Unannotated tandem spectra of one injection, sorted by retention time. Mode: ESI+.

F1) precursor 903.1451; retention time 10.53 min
226.957 ... 8; 505.347 ... 7; 563.392 ... 7; 679.478 ... 7; 901.634 ... 20; 903.146 ... 1000

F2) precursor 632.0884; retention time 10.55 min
90.979 ... 95; 158.968 ... 302; 226.958 ... 715; 227.962 ... 40; 294.945 ... 38; 317.179 ... 211; 609.427 ... 916; 609.698 ... 43; 609.763 ... 1000; 610.095 ... 631;
610.431 ... 234; 610.758 ... 63; 628.777 ... 408; 629.112 ... 482; 629.448 ... 423; 629.568 ... 38; 629.776 ... 206; 630.110 ... 84; 630.453 ... 51

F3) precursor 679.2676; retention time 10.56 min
226.956 ... 45; 337.112 ... 448; 338.116 ... 91; 365.145 ... 1000; 366.147 ... 236

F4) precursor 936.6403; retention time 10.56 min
226.958 ... 84; 902.643 ... 942; 903.146 ... 1000; 903.648 ... 686; 904.154 ... 278; 904.643 ... 97; 905.148 ... 43; 932.670 ... 96; 933.168 ... 77; 934.990 ... 39

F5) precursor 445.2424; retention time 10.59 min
158.968 ... 45; 315.103 ... 39; 389.183 ... 57; 443.343 ... 1000; 445.238 ... 134

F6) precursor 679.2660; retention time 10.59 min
226.957 ... 43; 337.113 ... 487; 338.115 ... 90; 365.145 ... 1000; 366.146 ... 278; 367.149 ... 37; 677.480 ... 32

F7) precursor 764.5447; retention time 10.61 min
90.977 ... 14; 158.969 ... 31; 216.929 ... 39; 218.921 ... 13; 226.956 ... 107; 352.905 ... 15; 380.256 ... 14; 438.301 ... 18; 496.338 ... 15; 505.353 ... 13;
525.369 ... 15; 727.522 ... 22; 728.032 ... 33; 729.254 ... 14; 744.862 ... 379; 745.196 ... 421; 745.531 ... 287; 745.864 ... 97; 746.200 ... 57; 746.548 ... 14;
761.525 ... 13; 762.020 ... 17; 762.276 ... 29; 762.529 ... 25; 762.777 ... 18; 763.004 ... 13; 764.544 ... 1000

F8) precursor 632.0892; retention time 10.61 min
158.968 ... 65; 226.957 ... 141; 609.427 ... 69; 609.763 ... 90; 610.096 ... 54; 628.438 ... 41; 628.774 ... 700; 629.109 ... 1000; 629.444 ... 540; 629.778 ... 281;
630.112 ... 89; 630.446 ... 37

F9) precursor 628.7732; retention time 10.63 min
158.969 ... 12; 216.934 ... 6; 218.926 ... 11; 226.956 ... 24; 505.341 ... 7; 563.388 ... 6; 609.429 ... 40; 609.761 ... 32; 610.096 ... 16; 610.427 ... 6;
621.436 ... 7; 628.774 ... 1000

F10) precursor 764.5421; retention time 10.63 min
90.978 ... 14; 158.965 ... 12; 186.127 ... 11; 216.929 ... 20; 226.957 ... 92; 352.908 ... 18; 362.936 ... 13; 438.298 ... 29; 496.340 ... 14; 727.520 ... 22;
728.019 ... 15; 728.529 ... 10; 744.015 ... 12; 744.860 ... 286; 745.196 ... 271; 745.531 ... 193; 745.864 ... 115; 746.197 ... 35; 746.532 ... 11; 751.266 ... 12;
751.514 ... 11; 761.520 ... 12; 761.857 ... 11; 762.028 ... 20; 762.279 ... 31; 762.530 ... 17; 763.023 ... 11; 764.544 ... 1000

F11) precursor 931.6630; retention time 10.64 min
158.968 ... 11; 216.928 ... 10; 226.956 ... 17; 265.974 ... 7; 362.932 ... 7; 420.899 ... 7; 447.307 ... 7; 621.439 ... 9; 737.526 ... 8; 902.649 ... 55;
903.142 ... 36; 903.643 ... 18; 905.982 ... 7; 929.672 ... 9; 931.666 ... 1000

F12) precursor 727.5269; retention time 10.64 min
90.979 ... 49; 158.970 ... 94; 216.929 ... 86; 226.957 ... 194; 265.970 ... 122; 659.518 ... 66; 660.515 ... 56; 706.992 ... 132; 707.242 ... 179; 707.495 ... 241;
725.247 ... 64; 725.516 ... 87; 725.842 ... 162; 725.993 ... 53; 727.525 ... 1000

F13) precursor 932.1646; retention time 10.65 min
218.926 ... 6; 226.955 ... 32; 447.304 ... 11; 505.342 ... 8; 506.344 ... 7; 563.388 ... 9; 621.427 ... 7; 679.468 ... 7; 902.639 ... 32; 903.143 ... 29;
903.645 ... 16; 929.627 ... 8; 929.973 ... 7; 930.532 ... 7; 930.655 ... 92; 932.165 ... 1000

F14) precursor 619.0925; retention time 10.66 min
117.095 ... 136; 158.966 ... 75; 216.927 ... 135; 226.954 ... 173; 313.204 ... 83; 371.247 ... 76; 380.256 ... 106; 389.262 ... 168; 393.974 ... 101; 409.272 ... 204;
438.296 ... 254; 447.298 ... 210; 456.004 ... 85; 467.322 ... 179; 467.814 ... 108; 478.001 ... 174; 495.335 ... 80; 496.351 ... 115; 505.348 ... 156; 540.017 ... 230;
558.036 ... 104; 563.386 ... 111; 584.413 ... 76; 603.419 ... 103; 603.752 ... 115; 617.390 ... 187; 617.468 ... 82; 619.091 ... 1000

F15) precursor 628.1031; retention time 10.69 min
158.969 ... 69; 216.928 ... 71; 218.925 ... 55; 226.955 ... 186; 331.218 ... 37; 389.256 ... 83; 447.303 ... 76; 467.317 ... 69; 496.336 ... 42; 505.342 ... 68;
563.385 ... 71; 621.429 ... 85; 628.101 ... 1000

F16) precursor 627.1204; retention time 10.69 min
90.976 ... 132; 158.969 ... 350; 216.926 ... 560; 226.957 ... 1000; 331.216 ... 145; 380.255 ... 170; 389.260 ... 315; 409.273 ... 170; 409.776 ... 124; 438.298 ... 249;
447.302 ... 495; 496.336 ... 198; 505.349 ... 233; 525.359 ... 141; 563.388 ... 339; 621.432 ... 368

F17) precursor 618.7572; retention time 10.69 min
117.092 ... 67; 157.125 ... 68; 158.970 ... 84; 186.128 ... 95; 215.148 ... 99; 216.930 ... 68; 265.968 ... 77; 351.235 ... 115; 380.255 ... 120; 389.258 ... 147;
409.277 ... 199; 409.784 ... 71; 438.294 ... 424; 438.795 ... 88; 439.304 ... 73; 447.303 ... 161; 448.307 ... 86; 467.317 ... 165; 467.821 ... 120; 478.004 ... 81;
496.343 ... 106; 496.845 ... 127; 505.339 ... 100; 540.020 ... 126; 558.024 ... 133; 603.423 ... 82; 603.757 ... 83; 618.757 ... 1000

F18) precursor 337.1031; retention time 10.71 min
135.003 ... 59; 335.184 ... 105; 337.103 ... 1000

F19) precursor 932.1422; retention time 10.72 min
175.132 ... 6; 447.292 ... 8; 563.375 ... 7; 621.410 ... 6; 679.446 ... 6; 737.494 ... 6; 930.633 ... 30; 932.142 ... 1000

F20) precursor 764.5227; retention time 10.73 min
90.977 ... 6; 158.962 ... 7; 216.923 ... 8; 218.921 ... 8; 226.952 ... 42; 371.242 ... 7; 409.269 ... 7; 409.774 ... 6; 438.281 ... 9; 438.788 ... 8;
467.310 ... 8; 496.330 ... 15; 505.329 ... 6; 525.344 ... 5; 554.372 ... 7; 563.373 ... 6; 583.391 ... 6; 729.723 ... 6; 743.998 ... 5; 744.245 ... 5;
744.764 ... 7; 744.840 ... 50; 745.175 ... 66; 745.509 ... 31; 745.844 ... 25; 746.183 ... 8; 762.513 ... 7; 764.524 ... 1000

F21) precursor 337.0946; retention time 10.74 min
335.172 ... 147; 337.095 ... 1000

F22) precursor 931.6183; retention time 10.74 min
226.943 ... 5; 563.359 ... 6; 621.398 ... 7; 679.439 ... 7; 737.481 ... 6; 931.616 ... 1000

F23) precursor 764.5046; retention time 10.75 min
117.087 ... 8; 158.961 ... 9; 216.918 ... 11; 226.944 ... 35; 389.239 ... 6; 409.255 ... 5; 438.777 ... 5; 467.292 ... 9; 467.802 ... 6; 496.318 ... 7;
525.333 ... 6; 554.355 ... 7; 583.368 ... 6; 729.220 ... 6; 729.469 ... 6; 737.476 ... 8; 744.819 ... 42; 745.153 ... 45; 745.492 ... 32; 745.821 ... 7;
762.232 ... 7; 762.735 ... 6; 764.503 ... 1000

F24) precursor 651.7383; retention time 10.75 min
226.946 ... 57; 337.094 ... 1000; 338.098 ... 222; 628.741 ... 993; 629.077 ... 958; 629.409 ... 591; 629.745 ... 281; 630.081 ... 92; 630.411 ... 32; 648.417 ... 39;
648.666 ... 67; 648.756 ... 31; 648.917 ... 40

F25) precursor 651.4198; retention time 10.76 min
226.951 ... 53; 337.102 ... 1000; 338.106 ... 246; 339.109 ... 38; 628.757 ... 920; 629.091 ... 996; 629.425 ... 732; 629.760 ... 234; 630.094 ... 69; 648.105 ... 53;
648.435 ... 151; 648.769 ... 47; 648.934 ... 38

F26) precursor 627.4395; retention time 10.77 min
90.976 ... 298; 117.089 ... 284; 158.964 ... 579; 216.921 ... 977; 218.922 ... 273; 226.949 ... 1000; 380.243 ... 416; 389.250 ... 531; 409.265 ... 692; 438.285 ... 302;
438.782 ... 304; 447.287 ... 466; 467.307 ... 367; 496.328 ... 383; 496.825 ... 280; 505.334 ... 648; 563.368 ... 446; 621.414 ... 498; 622.421 ... 294

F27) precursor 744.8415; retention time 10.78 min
129.987 ... 26; 158.964 ... 25; 226.949 ... 136; 265.962 ... 116; 270.973 ... 20; 362.922 ... 18; 401.943 ... 17; 467.299 ... 15; 583.378 ... 15; 707.207 ... 19;
728.971 ... 22; 729.237 ... 29; 729.493 ... 30; 729.740 ... 31; 732.710 ... 14; 737.497 ... 14; 741.025 ... 15; 741.154 ... 15; 741.487 ... 40; 741.714 ... 14;
741.906 ... 24; 741.989 ... 18; 742.506 ... 21; 742.786 ... 13; 743.016 ... 15; 744.841 ... 1000

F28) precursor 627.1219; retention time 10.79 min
158.967 ... 494; 216.930 ... 553; 226.955 ... 1000; 331.215 ... 310; 380.255 ... 505; 389.257 ... 460; 409.276 ... 304; 438.293 ... 342; 447.299 ... 520; 467.318 ... 276;
467.816 ... 341; 496.842 ... 228; 505.348 ... 272; 525.359 ... 195; 563.387 ... 301; 621.430 ... 543; 624.051 ... 198

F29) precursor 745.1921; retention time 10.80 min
90.977 ... 18; 129.988 ... 25; 158.966 ... 17; 216.926 ... 23; 218.925 ... 14; 226.954 ... 142; 227.958 ... 19; 265.965 ... 95; 362.933 ... 23; 583.397 ... 19;
628.765 ... 22; 629.095 ... 15; 629.440 ... 29; 707.986 ... 14; 729.004 ... 21; 729.244 ... 49; 729.500 ... 43; 729.756 ... 14; 733.001 ... 18; 741.511 ... 26;
742.115 ... 15; 743.434 ... 17; 743.510 ... 132; 743.614 ... 16; 745.193 ... 1000

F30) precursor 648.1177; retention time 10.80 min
158.969 ... 33; 226.955 ... 80; 337.111 ... 1000; 338.115 ... 135; 628.773 ... 946; 629.108 ... 936; 629.441 ... 470; 629.778 ... 174; 630.109 ... 42; 648.119 ... 333

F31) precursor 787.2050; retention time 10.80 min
158.968 ... 31; 226.956 ... 122; 243.945 ... 38; 756.543 ... 32; 764.206 ... 979; 764.541 ... 1000; 764.875 ... 622; 765.208 ... 326; 765.546 ... 203; 765.875 ... 61;
783.548 ... 31; 783.884 ... 32; 785.561 ... 35

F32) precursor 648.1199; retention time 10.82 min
158.967 ... 34; 226.956 ... 62; 337.111 ... 1000; 338.114 ... 132; 628.773 ... 766; 629.109 ... 732; 629.441 ... 342; 629.777 ... 156; 630.115 ... 30; 648.121 ... 506

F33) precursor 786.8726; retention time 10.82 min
226.955 ... 134; 243.945 ... 43; 756.534 ... 39; 764.206 ... 860; 764.541 ... 1000; 764.876 ... 789; 765.212 ... 344; 765.544 ... 199; 765.875 ... 55; 783.558 ... 41

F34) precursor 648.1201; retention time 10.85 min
337.111 ... 645; 338.113 ... 95; 628.772 ... 287; 629.108 ... 232; 629.443 ... 131; 629.775 ... 76; 648.119 ... 1000

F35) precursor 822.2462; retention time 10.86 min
158.967 ... 46; 175.138 ... 25; 216.922 ... 54; 226.956 ... 110; 265.966 ... 43; 352.902 ... 30; 380.258 ... 20; 389.254 ... 26; 685.463 ... 24; 685.518 ... 60;
756.532 ... 26; 764.203 ... 99; 764.548 ... 125; 764.870 ... 100; 765.206 ... 40; 802.294 ... 27; 803.799 ... 23; 818.577 ... 22; 818.895 ... 30; 819.239 ... 46;
819.579 ... 42; 822.250 ... 1000

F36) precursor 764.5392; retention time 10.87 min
158.969 ... 5; 216.926 ... 6; 226.955 ... 17; 409.276 ... 6; 438.297 ... 7; 467.318 ... 6; 554.376 ... 6; 744.009 ... 6; 745.518 ... 6; 764.540 ... 1000

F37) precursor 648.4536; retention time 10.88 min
226.956 ... 17; 337.111 ... 376; 338.114 ... 45; 628.772 ... 100; 629.106 ... 87; 629.443 ... 49; 629.772 ... 23; 648.453 ... 1000

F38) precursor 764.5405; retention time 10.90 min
158.968 ... 6; 226.955 ... 21; 409.277 ... 6; 438.296 ... 7; 467.315 ... 7; 496.340 ... 8; 525.361 ... 8; 525.863 ... 6; 583.403 ... 6; 744.865 ... 6;
764.542 ... 1000

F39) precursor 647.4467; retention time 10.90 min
90.979 ... 31; 226.954 ... 82; 337.111 ... 1000; 338.114 ... 112; 438.299 ... 50; 447.299 ... 32; 505.339 ... 40; 628.771 ... 148; 629.106 ... 169; 629.441 ... 46;
647.448 ... 709

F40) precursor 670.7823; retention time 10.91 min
129.989 ... 35; 158.968 ... 90; 226.957 ... 142; 265.969 ... 95; 647.447 ... 85; 647.779 ... 98; 648.120 ... 890; 648.455 ... 1000; 648.791 ... 631; 649.051 ... 31;
649.122 ... 291; 649.459 ... 76

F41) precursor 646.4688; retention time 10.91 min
226.958 ... 69; 265.971 ... 48; 331.220 ... 55; 337.111 ... 1000; 351.739 ... 42; 380.255 ... 67; 389.263 ... 51; 409.277 ... 57; 438.305 ... 47; 447.302 ... 73;
505.335 ... 60; 554.378 ... 53; 621.424 ... 57; 628.763 ... 107; 629.106 ... 128; 643.439 ... 47

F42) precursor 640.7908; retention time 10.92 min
129.990 ... 48; 158.968 ... 69; 226.957 ... 57; 233.178 ... 45; 265.966 ... 48; 337.108 ... 61; 351.230 ... 48; 371.252 ... 55; 380.253 ... 82; 389.254 ... 68;
409.273 ... 64; 409.777 ... 102; 438.293 ... 48; 447.302 ... 98; 467.313 ... 81; 496.847 ... 49; 622.770 ... 73; 623.112 ... 52; 637.447 ... 57; 637.690 ... 86;
637.949 ... 63; 638.105 ... 949; 638.180 ... 58; 638.379 ... 52; 638.437 ... 1000; 638.596 ... 48; 638.778 ... 601; 639.109 ... 265

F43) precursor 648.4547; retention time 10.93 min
226.956 ... 6; 337.111 ... 129; 338.115 ... 21; 447.302 ... 5; 628.771 ... 9; 629.112 ... 7; 629.442 ... 6; 648.455 ... 1000

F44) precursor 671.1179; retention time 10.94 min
226.957 ... 106; 265.970 ... 58; 647.448 ... 73; 647.782 ... 58; 648.119 ... 1000; 648.455 ... 904; 648.789 ... 625; 649.122 ... 322; 649.461 ... 91; 649.794 ... 44

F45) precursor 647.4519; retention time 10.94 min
129.989 ... 34; 158.968 ... 34; 226.955 ... 62; 337.111 ... 1000; 338.116 ... 137; 389.256 ... 61; 409.271 ... 34; 438.293 ... 33; 447.300 ... 59; 467.315 ... 62;
496.334 ... 38; 496.844 ... 38; 505.345 ... 55; 563.384 ... 37; 621.426 ... 47; 628.776 ... 90; 629.109 ... 105; 645.621 ... 32; 647.448 ... 708

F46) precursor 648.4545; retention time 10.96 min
337.112 ... 81; 338.114 ... 10; 621.426 ... 5; 648.455 ... 1000

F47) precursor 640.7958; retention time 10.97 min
117.093 ... 99; 175.137 ... 162; 226.955 ... 96; 265.969 ... 102; 331.215 ... 79; 351.232 ... 76; 380.252 ... 247; 389.256 ... 181; 409.278 ... 207; 409.773 ... 103;
438.295 ... 254; 438.799 ... 204; 447.302 ... 159; 467.320 ... 176; 467.812 ... 85; 496.340 ... 115; 496.847 ... 97; 505.342 ... 94; 525.368 ... 79; 554.887 ... 84;
623.104 ... 88; 637.445 ... 141; 637.691 ... 88; 637.948 ... 104; 638.104 ... 730; 638.442 ... 1000; 638.774 ... 574; 639.108 ... 235

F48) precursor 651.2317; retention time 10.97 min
337.111 ... 55; 648.120 ... 860; 648.454 ... 1000; 648.789 ... 650; 649.123 ... 299; 649.458 ... 105

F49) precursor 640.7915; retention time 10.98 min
117.093 ... 243; 129.988 ... 120; 158.968 ... 152; 216.923 ... 104; 226.957 ... 220; 342.227 ... 104; 351.231 ... 178; 371.249 ... 107; 380.254 ... 136; 389.259 ... 348;
409.275 ... 291; 409.777 ... 121; 438.296 ... 246; 438.799 ... 175; 447.301 ... 300; 467.318 ... 344; 467.824 ... 113; 496.342 ... 206; 496.844 ... 179; 505.344 ... 165;
554.889 ... 102; 563.385 ... 141; 637.692 ... 128; 637.943 ... 107; 638.106 ... 1000; 638.440 ... 976; 638.771 ... 615; 639.102 ... 263

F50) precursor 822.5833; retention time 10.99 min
90.977 ... 17; 158.967 ... 16; 216.928 ... 17; 218.924 ... 16; 226.955 ... 73; 243.943 ... 17; 265.965 ... 31; 294.939 ... 14; 352.906 ... 24; 362.933 ... 13;
412.854 ... 15; 437.901 ... 13; 525.359 ... 20; 554.384 ... 24; 648.785 ... 13; 649.458 ... 16; 764.206 ... 77; 764.545 ... 93; 764.878 ... 83; 765.214 ... 28;
786.565 ... 19; 791.310 ... 14; 802.043 ... 24; 802.297 ... 41; 802.543 ... 36; 819.227 ... 14; 820.825 ... 15; 822.585 ... 1000

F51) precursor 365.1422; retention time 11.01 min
90.978 ... 990; 158.967 ... 674; 226.955 ... 302; 243.106 ... 59; 363.227 ... 34; 365.142 ... 1000

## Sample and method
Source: Homo sapiens
Instrument: impact
Material: feces
Extract: methanol-water (1:1)
Clinical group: type 1 diabetes
Method: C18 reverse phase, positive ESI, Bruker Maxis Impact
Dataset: SEED Grants - - Fecal
Keywords: GNPS, SEED Grants, Metabolomics, Fecal
